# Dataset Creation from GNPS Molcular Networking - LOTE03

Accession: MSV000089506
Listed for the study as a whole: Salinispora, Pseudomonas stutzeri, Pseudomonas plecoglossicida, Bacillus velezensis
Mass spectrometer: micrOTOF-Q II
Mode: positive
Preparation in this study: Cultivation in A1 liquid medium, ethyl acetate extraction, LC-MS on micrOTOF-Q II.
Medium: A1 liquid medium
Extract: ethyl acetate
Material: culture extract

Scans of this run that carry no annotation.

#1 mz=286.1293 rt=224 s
(98.055,90) (107.042,73) (110.052,51) (113.013,100) (124.081,49) (126.049,48) (157.107,50) (158.109,57) (162.077,97) (284.297,87)

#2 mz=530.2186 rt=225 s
(125.054,25) (162.082,10) (181.099,11) (283.053,100) (284.061,37) (285.046,28) (286.131,88) (287.135,20) (288.145,22) (289.111,18)

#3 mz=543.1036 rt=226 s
(296.081,12) (299.016,14) (317.029,46) (319.033,5) (340.040,28) (341.044,7) (425.066,10) (479.101,11) (541.118,8) (543.102,100)

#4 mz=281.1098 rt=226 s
(103.053,5) (105.039,3) (107.039,4) (113.045,5) (123.072,27) (124.069,3) (138.090,4) (144.050,4) (279.091,4) (281.106,100)

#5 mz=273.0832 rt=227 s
(91.040,5) (97.997,7) (108.052,14) (113.025,6) (123.075,100) (126.003,5) (137.048,5) (240.124,5) (256.097,6) (271.123,5)

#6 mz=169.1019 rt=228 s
(96.075,80) (97.078,9) (98.054,100) (104.036,6) (105.051,12) (111.099,6) (121.073,7) (125.104,8) (141.105,9) (169.099,5)

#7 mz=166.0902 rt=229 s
(103.046,9) (104.045,100) (105.046,31) (108.062,5) (117.058,7) (120.074,9) (132.046,8) (133.049,26) (148.073,43) (149.077,15)

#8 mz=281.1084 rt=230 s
(93.039,1) (108.053,2) (110.069,2) (111.065,2) (113.025,1) (122.068,5) (123.076,24) (124.081,1) (266.046,1) (281.107,100)

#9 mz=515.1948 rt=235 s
(123.076,6) (124.072,6) (267.081,33) (268.089,10) (269.092,100) (270.096,13) (271.081,5) (273.112,3) (314.037,3)

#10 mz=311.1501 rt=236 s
(100.072,18) (107.065,6) (123.075,17) (134.061,4) (137.071,3) (247.101,5) (263.155,4) (269.023,8) (293.160,100) (294.169,23)

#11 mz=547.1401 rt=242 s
(269.088,31) (301.117,18) (303.064,23) (303.152,35) (317.038,20) (319.040,47) (321.026,18) (342.051,24) (545.099,23) (547.135,100)

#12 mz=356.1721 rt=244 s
(107.049,35) (110.052,100) (111.057,43) (139.135,44) (185.085,38) (282.056,35) (314.051,38) (316.056,43) (338.144,46) (356.175,72)

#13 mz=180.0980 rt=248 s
(92.042,15) (96.041,15) (107.055,25) (108.038,43) (109.073,20) (110.062,17) (114.090,100) (115.099,18) (119.036,16) (137.045,39)

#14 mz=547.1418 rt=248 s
(269.085,39) (298.111,20) (299.109,29) (300.131,26) (301.069,24) (302.053,15) (319.045,49) (320.044,25) (333.078,14) (547.140,100)

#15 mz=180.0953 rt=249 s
(94.038,10) (107.061,7) (108.044,17) (109.025,20) (110.062,19) (114.088,100) (124.043,9) (136.054,11) (137.043,22) (165.058,9)

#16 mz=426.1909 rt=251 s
(93.057,31) (99.081,23) (101.066,27) (107.041,37) (110.075,52) (112.083,33) (136.052,26) (152.089,27) (180.097,100) (277.109,26)

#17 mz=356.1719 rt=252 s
(109.060,24) (110.057,38) (112.072,39) (114.083,100) (115.088,25) (118.039,25) (124.103,28) (292.103,32) (307.943,27) (338.135,37)

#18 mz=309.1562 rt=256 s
(108.038,6) (116.046,7) (122.071,32) (123.072,16) (267.011,10) (271.063,7) (279.139,100) (280.142,32) (292.131,6) (307.144,7)

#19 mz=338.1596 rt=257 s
(123.069,61) (125.136,45) (139.078,56) (160.075,48) (254.080,48) (294.126,100) (296.139,45) (311.165,75) (322.123,57) (323.125,66)

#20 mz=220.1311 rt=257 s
(94.038,16) (95.019,14) (104.041,11) (107.050,12) (108.082,10) (109.049,11) (113.022,11) (119.033,100) (136.065,66) (137.050,16)

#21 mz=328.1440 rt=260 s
(92.046,41) (99.022,37) (105.064,37) (209.018,48) (272.133,42) (281.115,54) (286.090,43) (308.101,60) (309.159,100) (315.167,39)

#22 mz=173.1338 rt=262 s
(98.089,21) (99.102,15) (102.041,24) (103.046,29) (129.039,18) (129.106,19) (130.059,100) (131.067,30) (146.079,15) (153.064,15)

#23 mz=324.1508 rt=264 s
(94.064,5) (95.055,11) (110.071,18) (122.069,13) (258.065,4) (285.273,5) (296.159,5) (306.114,8) (307.125,8) (324.147,100)

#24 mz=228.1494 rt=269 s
(96.068,12) (98.045,27) (108.051,17) (111.047,20) (113.028,24) (113.102,70) (114.105,12) (123.046,9) (141.103,100) (142.104,8)

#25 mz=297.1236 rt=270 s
(110.050,23) (112.004,22) (120.080,28) (122.064,100) (124.074,28) (131.042,23) (162.085,22) (263.109,27) (269.055,23) (269.139,52)

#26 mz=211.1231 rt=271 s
(98.050,87) (106.062,45) (108.077,40) (109.042,40) (113.027,44) (113.100,100) (114.050,49) (115.064,36) (122.091,35) (141.103,62)

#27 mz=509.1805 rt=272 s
(107.041,5) (110.062,15) (120.075,7) (277.118,29) (281.105,4) (283.086,6) (284.046,11) (285.132,100) (492.135,5) (509.188,16)

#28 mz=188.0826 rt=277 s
(97.006,83) (99.020,88) (106.062,88) (107.069,77) (112.021,15) (138.035,55) (139.043,81) (140.050,100) (152.053,30) (170.066,85)

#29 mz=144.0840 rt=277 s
(102.046,49) (103.044,15) (112.019,80) (113.027,100) (114.029,37) (115.051,78) (126.030,36) (129.049,17) (130.049,19) (140.045,15)

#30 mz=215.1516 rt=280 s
(100.070,100) (104.053,58) (107.056,95) (110.066,92) (113.065,77) (113.113,63) (114.080,73) (121.071,76) (122.053,69) (141.119,86)

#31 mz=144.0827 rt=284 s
(91.045,33) (99.014,16) (102.040,36) (112.017,77) (113.031,76) (114.027,29) (115.047,100) (116.059,26) (117.057,30) (126.033,23)

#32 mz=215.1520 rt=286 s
(86.083,28) (95.073,31) (100.071,33) (101.068,78) (109.062,29) (111.063,31) (113.073,100) (122.053,53) (126.072,31) (141.102,91)

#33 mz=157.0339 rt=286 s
(94.029,100) (97.005,99) (101.008,45) (110.104,39) (112.037,42) (123.999,36) (124.993,22) (130.056,43) (140.032,34) (142.023,40)

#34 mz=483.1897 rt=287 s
(326.039,39) (338.119,18) (394.110,17) (411.171,16) (412.132,80) (413.146,100) (414.165,35) (435.160,21) (436.161,26) (438.155,20)

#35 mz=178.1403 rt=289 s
(94.057,19) (97.065,17) (106.061,24) (107.062,20) (108.077,100) (109.074,40) (120.077,24) (121.074,75) (134.089,28) (135.093,32)

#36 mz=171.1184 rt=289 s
(97.080,8) (98.090,100) (99.050,7) (99.107,7) (100.081,19) (107.040,15) (107.106,7) (111.110,10) (127.033,6) (128.053,7)

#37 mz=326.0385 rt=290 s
(110.068,13) (130.062,17) (260.025,8) (261.032,11) (279.025,8) (280.005,9) (308.025,70) (309.030,9) (324.144,98) (326.036,100)

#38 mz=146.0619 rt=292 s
(92.051,32) (102.033,18) (103.062,15) (104.059,16) (112.020,18) (113.023,100) (114.033,32) (115.046,53) (130.034,18) (144.073,37)

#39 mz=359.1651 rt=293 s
(95.065,5) (105.027,12) (108.033,4) (146.055,5) (268.941,6) (284.081,4) (300.130,100) (301.134,16) (340.145,9) (343.156,5)

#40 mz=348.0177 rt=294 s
(114.059,74) (120.040,89) (136.031,80) (266.075,61) (279.983,67) (285.122,100) (295.139,65) (314.091,74) (346.133,64) (346.204,70)

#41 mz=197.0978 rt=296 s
(91.058,13) (98.053,30) (102.033,100) (104.034,11) (108.074,11) (110.055,19) (112.070,15) (113.060,14) (119.079,13) (124.995,12)

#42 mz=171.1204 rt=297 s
(93.127,12) (98.087,100) (99.097,20) (100.067,38) (104.047,17) (107.049,16) (108.068,12) (111.144,10) (113.046,10) (126.091,10)

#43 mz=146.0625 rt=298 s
(91.051,20) (99.022,14) (103.040,26) (104.046,18) (112.026,44) (113.020,100) (115.025,23) (116.064,39) (131.056,17) (144.089,19)

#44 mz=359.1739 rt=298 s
(108.032,3) (112.018,5) (300.136,100) (301.135,15) (312.981,4)

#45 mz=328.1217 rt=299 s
(109.056,17) (118.059,36) (122.065,39) (123.078,52) (130.061,18) (132.049,17) (156.056,16) (279.995,22) (308.020,43) (326.035,100)

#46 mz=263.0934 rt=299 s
(94.044,17) (95.060,12) (107.064,13) (108.061,17) (111.041,13) (122.065,23) (123.074,100) (133.049,13) (134.989,12) (261.127,19)

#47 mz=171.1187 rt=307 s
(86.093,8) (97.059,48) (98.089,100) (101.031,17) (113.099,7) (114.087,21) (115.109,11) (125.035,10) (126.087,15) (128.042,7)

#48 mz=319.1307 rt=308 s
(130.062,3) (265.091,5) (275.099,2) (283.118,3) (300.096,7) (301.116,36) (302.120,8) (303.112,3) (317.111,2) (319.131,100)

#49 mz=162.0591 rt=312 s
(89.030,33) (90.033,8) (93.052,23) (94.058,7) (104.043,26) (105.033,23) (106.060,64) (116.046,100) (117.053,21) (162.057,74)

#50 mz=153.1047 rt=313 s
(94.057,21) (95.053,44) (107.058,28) (108.098,18) (109.070,34) (110.086,24) (121.077,21) (123.088,94) (124.097,31) (135.087,100)

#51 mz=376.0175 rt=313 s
(97.049,63) (114.080,100) (121.060,49) (171.122,48) (312.081,51) (356.178,49) (357.135,55) (358.156,55) (374.032,100) (374.118,75)

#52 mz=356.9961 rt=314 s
(129.030,13) (146.048,8) (170.084,7) (269.099,13) (279.091,8) (280.102,7) (296.160,7) (300.133,100) (328.114,7) (339.203,7)

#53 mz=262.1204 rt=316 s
(91.048,100) (103.048,50) (105.038,12) (107.045,29) (116.043,19) (117.055,10) (120.078,36) (130.060,53) (131.058,11) (260.136,27)

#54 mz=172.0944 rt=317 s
(96.079,65) (97.076,25) (98.090,100) (106.075,21) (113.078,22) (113.955,23) (114.090,28) (126.031,21) (126.114,20) (146.068,23)

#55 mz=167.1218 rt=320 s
(93.053,78) (94.065,36) (95.054,59) (96.060,36) (99.050,76) (107.065,29) (109.029,37) (113.103,50) (121.105,32) (137.105,100)

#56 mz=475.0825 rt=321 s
(136.077,17) (261.120,31) (262.130,22) (271.087,15) (283.076,16) (333.070,16) (374.011,16) (376.019,100) (384.066,14) (475.087,69)

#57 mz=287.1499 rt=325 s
(102.037,1) (107.058,2) (123.075,4) (124.052,2) (129.998,1) (132.038,1) (269.141,2) (271.087,2) (285.121,1) (287.149,100)

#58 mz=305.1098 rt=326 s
(91.047,3) (97.008,3) (111.017,3) (122.068,5) (123.073,5) (261.118,4) (277.111,35) (278.109,5) (303.130,3) (305.106,100)

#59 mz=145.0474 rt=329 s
(85.003,16) (91.050,15) (97.003,12) (99.029,16) (112.016,100) (113.028,92) (114.011,12) (115.028,20) (117.056,17) (126.036,12)

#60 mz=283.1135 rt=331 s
(95.045,7) (102.036,7) (113.056,100) (114.064,14) (283.111,16)

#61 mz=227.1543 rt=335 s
(96.075,6) (97.994,5) (103.063,5) (106.062,5) (112.064,5) (113.056,100) (114.087,95) (116.116,17) (117.053,5) (125.068,12)

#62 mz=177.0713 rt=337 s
(94.044,8) (102.030,100) (103.041,25) (104.033,11) (105.043,12) (117.046,10) (129.044,40) (130.043,36) (131.042,11) (159.070,12)

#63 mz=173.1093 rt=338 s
(91.045,14) (92.055,17) (94.065,15) (95.053,100) (97.053,29) (101.029,18) (104.045,18) (108.040,15) (128.050,15) (130.035,14)

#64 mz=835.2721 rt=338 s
(316.033,25) (333.074,17) (334.058,25) (357.067,25) (358.066,11) (397.094,16) (575.162,28) (576.157,100) (577.149,45) (578.157,16)

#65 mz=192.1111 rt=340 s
(93.048,9) (94.044,7) (103.051,18) (104.055,17) (107.054,18) (108.048,36) (115.050,9) (120.077,9) (126.089,33) (128.108,100)

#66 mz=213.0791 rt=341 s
(98.055,100) (100.068,55) (102.093,78) (107.062,24) (115.058,42) (117.046,28) (119.046,43) (121.036,20) (125.072,25) (133.041,24)

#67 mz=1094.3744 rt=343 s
(333.057,12) (573.159,7) (574.160,7) (575.158,100) (576.162,33) (577.156,11) (834.266,16) (835.268,22) (836.268,7) (852.268,12)

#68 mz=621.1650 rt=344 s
(279.140,37) (327.128,18) (333.057,40) (334.055,16) (356.066,19) (361.048,100) (362.043,25) (402.072,31) (575.166,13) (576.174,15)

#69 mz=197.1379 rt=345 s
(91.048,12) (97.038,21) (98.050,54) (100.070,100) (108.042,14) (108.079,15) (124.111,74) (141.136,16) (154.073,28) (169.140,17)

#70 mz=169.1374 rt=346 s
(96.119,5) (97.010,30) (97.106,8) (109.061,21) (115.055,100) (117.047,16) (120.020,17) (126.038,14)

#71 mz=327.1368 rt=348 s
(107.043,100) (108.049,18) (114.054,9) (119.046,16) (122.070,34) (136.073,17) (282.109,10) (299.138,27) (310.119,12) (325.141,26)

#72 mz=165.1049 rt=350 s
(93.047,57) (95.055,71) (103.046,84) (104.043,47) (107.071,60) (121.064,100) (123.070,53) (133.078,44) (135.086,45) (138.087,35)

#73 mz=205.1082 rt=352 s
(91.047,19) (102.044,6) (103.050,74) (104.051,10) (105.065,7) (114.039,13) (120.078,100) (121.081,7) (131.048,7) (132.077,11)

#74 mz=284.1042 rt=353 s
(95.060,23) (103.051,30) (107.051,25) (118.024,100) (123.075,30) (130.062,31) (253.183,24) (266.060,26) (268.137,36) (282.087,26)

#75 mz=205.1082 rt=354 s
(91.048,27) (103.050,100) (104.054,10) (114.040,18) (115.051,6) (117.056,7) (120.078,98) (121.080,10) (131.047,7) (132.078,12)

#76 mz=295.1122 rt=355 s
(91.048,90) (103.051,100) (104.054,18) (107.043,15) (120.079,26) (130.066,23) (143.072,9) (231.123,19) (277.106,9) (295.114,24)

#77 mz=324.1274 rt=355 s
(96.037,14) (97.021,41) (115.054,17) (119.041,49) (122.067,17) (136.056,100) (137.049,24) (307.097,18) (308.107,21) (322.124,48)

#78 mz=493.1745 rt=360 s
(259.059,28) (279.100,16) (295.106,22) (297.050,63) (315.060,30) (316.064,16) (338.069,28) (465.185,100) (466.190,23) (488.200,22)

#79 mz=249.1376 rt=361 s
(91.047,100) (92.051,8) (94.056,12) (103.051,64) (104.051,6) (113.036,14) (120.077,43) (121.081,13) (128.050,9) (146.062,6)

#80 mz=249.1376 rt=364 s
(91.047,100) (92.051,17) (94.060,12) (97.036,10) (103.052,83) (104.054,12) (113.032,23) (114.033,10) (118.064,11) (120.076,69)

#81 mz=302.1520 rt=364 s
(103.052,3) (130.063,17) (131.079,2) (159.089,2) (256.124,1) (283.108,2) (284.102,14) (285.112,5) (300.135,2) (302.148,100)

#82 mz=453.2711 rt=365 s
(96.037,8) (113.067,100) (114.072,12) (124.106,15) (153.136,11) (227.137,8) (254.082,8) (274.152,8) (289.195,8) (451.196,8)

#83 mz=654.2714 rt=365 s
(292.086,3) (295.091,4) (339.068,2) (375.137,2) (376.122,3) (429.107,5) (444.267,5) (457.087,4) (652.276,7) (654.268,100)

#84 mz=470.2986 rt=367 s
(108.041,13) (109.046,3) (130.062,64) (263.135,3) (270.121,3) (271.102,47) (272.115,6) (274.116,100) (275.117,14) (276.126,4)

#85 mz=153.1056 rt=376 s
(95.054,47) (105.041,69) (107.067,63) (108.075,50) (120.071,57) (121.068,56) (122.084,48) (123.084,100) (124.088,76) (135.110,35)

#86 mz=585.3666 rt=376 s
(312.090,8) (356.089,9) (391.200,8) (404.099,7) (409.208,24) (410.202,8) (422.240,9) (440.252,8) (567.345,19) (585.363,100)

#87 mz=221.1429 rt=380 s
(102.033,22) (103.046,16) (104.046,100) (117.043,10) (118.047,14) (129.040,21) (130.036,48) (131.051,13) (132.070,12) (147.057,18)

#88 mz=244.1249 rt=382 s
(103.051,41) (115.054,4) (130.063,100) (131.068,15) (132.070,3)

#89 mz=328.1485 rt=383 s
(96.040,100) (97.034,18) (98.052,18) (108.060,14) (138.057,26) (309.108,20) (310.158,12) (311.134,39) (312.148,12) (326.115,83)

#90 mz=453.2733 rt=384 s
(111.088,12) (114.081,100) (124.108,50) (126.125,12) (136.110,62) (143.081,13) (153.139,60) (170.072,10) (181.138,21) (227.154,66)

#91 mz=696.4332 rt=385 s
(153.139,10) (181.138,14) (227.154,24) (228.153,4) (453.272,100) (454.273,37) (455.275,5)

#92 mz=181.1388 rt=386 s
(91.040,10) (93.062,19) (95.055,19) (96.072,9) (97.048,11) (98.983,11) (103.045,34) (121.062,100) (122.072,21) (153.135,10)

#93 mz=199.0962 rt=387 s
(103.050,16) (126.042,36) (127.052,100) (128.049,96) (129.048,35) (130.063,13) (153.058,23) (154.065,87) (155.065,60) (181.080,40)

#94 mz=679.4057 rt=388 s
(227.147,20) (295.091,7) (337.102,9) (339.056,8) (406.129,8) (453.267,100) (454.262,25) (455.132,9) (456.149,7) (457.165,7)

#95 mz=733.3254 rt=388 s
(299.067,16) (322.081,12) (341.071,7) (463.135,7) (506.180,95) (507.187,100) (508.194,27) (524.189,31) (525.203,9) (548.216,22)

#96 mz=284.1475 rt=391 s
(249.107,8) (266.131,12) (267.111,100) (268.113,18)

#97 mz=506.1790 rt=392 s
(121.050,35) (130.052,20) (261.135,24) (277.114,39) (279.149,19) (280.155,100) (281.124,18) (400.154,19) (453.143,17) (504.188,21)

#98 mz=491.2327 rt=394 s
(109.059,38) (160.074,37) (262.087,71) (263.074,53) (265.136,41) (266.092,100) (267.089,79) (300.087,41) (355.168,43) (489.191,37)

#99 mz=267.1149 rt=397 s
(91.050,25) (98.047,22) (105.046,40) (118.053,28) (122.057,29) (124.074,24) (131.057,25) (170.091,24) (251.112,24) (267.112,100)

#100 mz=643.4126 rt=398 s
(100.106,5) (391.194,15) (392.203,7) (409.212,32) (410.215,10) (427.221,16) (428.231,5) (625.388,4) (641.385,15) (643.405,100)

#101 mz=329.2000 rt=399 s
(96.074,14) (100.106,100) (262.153,67) (271.153,18) (272.129,13) (282.168,13) (304.676,16) (309.121,21) (313.674,37) (314.181,22)

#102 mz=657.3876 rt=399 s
(377.188,9) (378.186,4) (395.194,23) (396.200,7) (413.209,10) (463.222,3) (481.237,8) (499.242,4) (639.370,5) (657.383,100)

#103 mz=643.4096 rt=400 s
(391.201,15) (392.201,6) (409.215,27) (410.215,8) (427.225,12) (467.245,3) (585.356,5) (625.388,5) (641.386,15) (643.406,100)

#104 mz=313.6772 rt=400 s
(96.077,10) (132.040,9) (253.094,7) (267.132,6) (270.121,21) (280.094,7) (282.153,6) (297.127,5) (298.119,100) (312.134,16)

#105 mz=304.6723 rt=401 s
(107.048,93) (108.063,22) (118.060,24) (130.060,74) (263.137,100) (267.080,28) (285.112,55) (287.087,60) (288.136,94) (303.131,83)

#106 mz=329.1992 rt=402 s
(96.074,16) (100.107,100) (146.117,19) (262.152,47) (271.155,19) (272.128,9) (304.671,10) (309.124,15) (313.677,38) (314.177,16)

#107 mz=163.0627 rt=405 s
(91.049,44) (103.056,48) (104.062,35) (105.058,100) (106.059,39) (108.045,39) (109.027,41) (117.059,38) (119.030,44) (120.048,79)

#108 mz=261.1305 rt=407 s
(91.049,9) (103.051,71) (104.055,8) (107.048,9) (114.050,4) (120.078,100) (121.081,10)

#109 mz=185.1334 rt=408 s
(91.050,40) (96.052,26) (98.051,17) (103.068,17) (106.055,17) (109.073,24) (112.106,98) (114.088,100) (115.090,26) (140.106,69)

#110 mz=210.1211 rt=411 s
(91.048,100) (92.050,14) (95.046,14) (104.048,4) (107.049,19) (108.056,3) (115.051,11) (119.047,54) (151.077,61) (152.072,9)

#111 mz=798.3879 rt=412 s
(120.078,8) (261.123,100) (262.127,29) (263.124,4) (521.237,32) (522.245,20) (523.246,4)

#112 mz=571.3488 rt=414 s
(261.119,8) (310.117,19) (311.115,11) (377.185,10) (395.198,28) (396.192,8) (408.227,8) (413.215,7) (553.322,11) (571.348,100)

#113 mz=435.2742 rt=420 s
(108.043,6) (109.048,8) (123.073,8) (133.046,9) (150.078,100) (151.078,11) (162.070,3) (218.136,11) (416.176,3) (419.069,3)

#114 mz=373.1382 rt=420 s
(102.033,21) (108.055,8) (123.077,59) (124.046,8) (164.079,11) (275.164,8) (293.164,98) (294.160,8) (371.164,14) (373.142,100)

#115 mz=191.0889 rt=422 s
(91.051,28) (92.043,35) (94.057,29) (102.028,100) (103.067,27) (104.043,43) (117.058,29) (120.044,87) (130.038,63) (173.073,99)

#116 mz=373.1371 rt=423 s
(102.037,14) (122.070,13) (123.074,43) (164.077,6) (275.148,11) (293.160,100) (294.167,16) (354.133,5) (371.152,6) (373.137,82)

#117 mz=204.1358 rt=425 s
(92.018,4) (94.035,3) (109.047,4) (119.032,44) (120.035,3) (136.061,100) (137.053,10) (148.061,11)

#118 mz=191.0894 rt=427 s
(92.042,19) (102.032,63) (103.040,18) (104.044,11) (107.048,16) (116.047,12) (120.044,30) (130.061,73) (132.042,22) (173.068,100)
